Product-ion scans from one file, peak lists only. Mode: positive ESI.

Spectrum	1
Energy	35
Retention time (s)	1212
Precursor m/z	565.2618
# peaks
(389.1542, 100); (390.1320, 16)
$$$$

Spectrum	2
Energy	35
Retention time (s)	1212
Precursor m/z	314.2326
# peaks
(135.1200, 7); (153.1312, 14); (254.1385, 8); (254.1555, 8)
(255.1506, 100); (255.1799, 6); (256.1539, 9); (256.1710, 8)
(295.1937, 5); (295.2154, 5); (297.2106, 7); (297.2319, 7)
$$$$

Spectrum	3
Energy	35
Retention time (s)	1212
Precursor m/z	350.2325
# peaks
(161.1355, 100); (291.1470, 37); (292.1502, 5)
$$$$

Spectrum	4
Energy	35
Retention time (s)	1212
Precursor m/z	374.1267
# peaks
(294.1379, 100); (295.0965, 12)
$$$$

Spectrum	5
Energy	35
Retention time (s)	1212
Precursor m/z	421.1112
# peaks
(245.0786, 100); (245.1164, 7); (245.1516, 7); (246.0818, 8)
(295.1441, 34); (296.1472, 9); (403.1753, 11); (403.2095, 12)
(403.2455, 8)
$$$$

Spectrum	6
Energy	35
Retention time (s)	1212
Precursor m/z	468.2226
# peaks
(292.1585, 100); (293.0544, 18)
$$$$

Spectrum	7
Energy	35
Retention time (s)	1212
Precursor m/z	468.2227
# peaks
(292.1457, 100); (293.0430, 16)
$$$$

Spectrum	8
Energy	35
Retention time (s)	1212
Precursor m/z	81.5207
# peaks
(56.9654, 25); (61.0080, 14); (70.0134, 77); (79.0178, 100)
$$$$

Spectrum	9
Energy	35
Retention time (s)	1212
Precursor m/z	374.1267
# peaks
(294.1254, 100); (295.0817, 8)
$$$$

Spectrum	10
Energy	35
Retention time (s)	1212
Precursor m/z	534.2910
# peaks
(243.0500, 10); (261.0605, 29); (299.1853, 58); (300.1888, 5)
(320.1338, 5); (357.2036, 14); (357.2414, 5); (358.2039, 42)
(358.2591, 100); (359.1470, 5); (359.1832, 18); (359.2204, 41)
(359.2591, 16); (475.2184, 10); (516.2793, 67); (517.2076, 10)
(517.2784, 12); (534.2962, 7)
$$$$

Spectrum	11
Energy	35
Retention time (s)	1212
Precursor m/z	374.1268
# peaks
(294.1476, 100); (295.1033, 5); (295.1332, 5); (356.0591, 4)
$$$$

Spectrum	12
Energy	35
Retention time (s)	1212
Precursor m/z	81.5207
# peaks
(56.9657, 29); (61.0083, 18); (70.0138, 100); (79.0163, 51)
$$$$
